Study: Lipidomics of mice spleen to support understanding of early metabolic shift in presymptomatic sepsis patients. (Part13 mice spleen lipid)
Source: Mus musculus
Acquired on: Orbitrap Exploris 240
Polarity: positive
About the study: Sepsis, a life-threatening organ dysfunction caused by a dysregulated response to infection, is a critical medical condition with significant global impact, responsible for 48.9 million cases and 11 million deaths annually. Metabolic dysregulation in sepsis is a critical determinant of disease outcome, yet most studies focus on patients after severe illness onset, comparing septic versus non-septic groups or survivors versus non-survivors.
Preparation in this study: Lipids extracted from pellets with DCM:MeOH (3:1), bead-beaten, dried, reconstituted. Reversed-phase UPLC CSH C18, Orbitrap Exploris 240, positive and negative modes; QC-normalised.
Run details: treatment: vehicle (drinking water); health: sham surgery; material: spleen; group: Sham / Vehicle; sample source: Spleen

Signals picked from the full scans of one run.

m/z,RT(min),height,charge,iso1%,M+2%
243.183,0.55,1.7e7,2,29,-
485.358,0.55,1.0e7,1,29,6
384.772,0.56,9.0e6,2,45,-
202.180,0.57,2.9e7,1,11,-
388.254,0.57,2.0e7,1,20,-
432.280,0.57,1.3e7,1,20,-
365.157,0.57,8.7e6,1,16,-
476.306,0.57,7.7e6,1,20,-
409.183,0.57,5.0e6,-,-,-
520.333,0.57,4.3e6,1,29,-
371.227,0.57,4.0e6,-,-,-
564.359,0.57,3.4e6,1,29,-
453.210,0.57,2.8e6,-,-,-
608.385,0.57,2.5e6,1,30,-
316.212,0.58,4.8e7,1,17,-
283.175,0.58,2.9e7,1,14,-
344.228,0.58,2.3e7,1,15,5
327.201,0.58,1.6e7,1,18,-
300.201,0.58,1.2e7,2,26,-
321.131,0.58,1.0e7,-,-,-
239.149,0.58,9.8e6,-,-,-
300.217,0.58,6.0e6,-,-,-
277.105,0.58,4.9e6,-,-,-
305.157,0.58,4.3e6,-,-,-
230.175,0.58,3.1e6,-,-,-
272.186,0.58,2.6e6,-,-,-
599.390,0.59,1.3e7,1,40,-
309.127,0.59,3.2e6,-,-,-
221.111,0.60,2.9e8,1,12,5
238.099,0.61,1.3e9,1,14,33
207.057,0.61,6.0e7,1,14,29
220.089,0.61,3.7e7,1,14,33
202.078,0.61,2.1e7,1,14,-
203.086,0.61,4.8e6,-,-,-
442.290,0.61,3.6e6,-,-,-
441.787,0.61,3.3e6,-,-,-
430.243,0.63,1.4e7,1,25,-
583.376,0.63,3.0e6,-,-,-
219.174,0.65,2.7e6,-,-,-
221.074,0.65,2.5e6,-,-,-
713.422,0.68,4.7e6,1,41,12
205.079,0.71,7.7e7,1,11,5
471.073,0.71,1.0e7,1,24,55
267.001,0.71,6.4e6,1,10,48
393.286,0.72,1.5e7,1,21,-
376.259,0.72,9.7e6,1,24,-
477.380,0.72,2.6e6,-,-,-
449.348,0.73,2.9e7,1,29,4
453.167,0.73,2.3e7,1,24,11
652.303,0.73,1.4e7,1,42,34
437.193,0.73,1.2e7,1,23,-
619.284,0.73,2.7e6,-,-,-
415.211,0.74,7.9e8,1,27,4
488.300,0.74,3.8e8,1,32,6
432.238,0.74,2.4e8,1,26,4
460.269,0.74,1.5e8,1,28,5
474.285,0.74,4.9e7,1,30,6
846.442,0.74,3.4e7,1,55,18
281.138,0.74,2.1e7,1,18,-
458.253,0.74,1.2e7,1,29,-
397.201,0.74,1.1e7,1,23,-
295.118,0.74,1.1e7,1,16,-
502.316,0.74,7.4e6,1,41,-
867.372,0.74,4.9e6,1,51,-
516.332,0.74,4.5e6,1,46,-
446.253,0.74,4.2e6,1,18,-
299.121,0.74,3.7e6,-,-,-
851.398,0.74,2.4e6,-,-,-
202.078,0.75,1.7e7,1,13,-
736.353,0.75,3.7e6,1,55,-
203.086,0.75,3.7e6,-,-,-
514.297,0.75,2.6e6,-,-,-
250.119,0.76,1.2e7,1,13,-
223.064,0.76,2.5e6,-,-,-
245.111,0.86,6.6e6,1,15,4
470.290,0.87,2.8e6,1,33,-
223.064,0.88,3.9e6,-,-,-
506.267,0.88,2.4e6,1,32,32
266.150,0.90,2.5e6,1,14,-
288.253,0.94,3.0e6,1,14,-
568.340,0.99,3.9e6,1,35,7
544.340,1.04,1.8e7,1,30,6
746.526,1.04,3.7e6,1,40,9
702.500,1.05,4.9e6,1,39,11
297.082,1.07,3.0e7,-,-,-
223.064,1.07,2.1e7,-,-,-
389.112,1.07,1.6e7,1,30,18
520.340,1.07,1.5e7,1,29,4
299.062,1.07,1.2e7,1,23,12
371.101,1.07,9.4e6,1,31,17
658.474,1.07,6.8e6,1,39,9
411.094,1.07,6.4e6,1,32,18
298.082,1.07,6.4e6,-,-,-
434.170,1.07,5.2e6,1,34,19
427.068,1.07,5.0e6,1,35,25
299.078,1.07,3.9e6,1,14,3
281.051,1.07,3.3e6,-,-,-
225.043,1.07,3.3e6,-,-,-
224.063,1.07,2.5e6,1,9,8
225.060,1.07,2.4e6,-,-,-
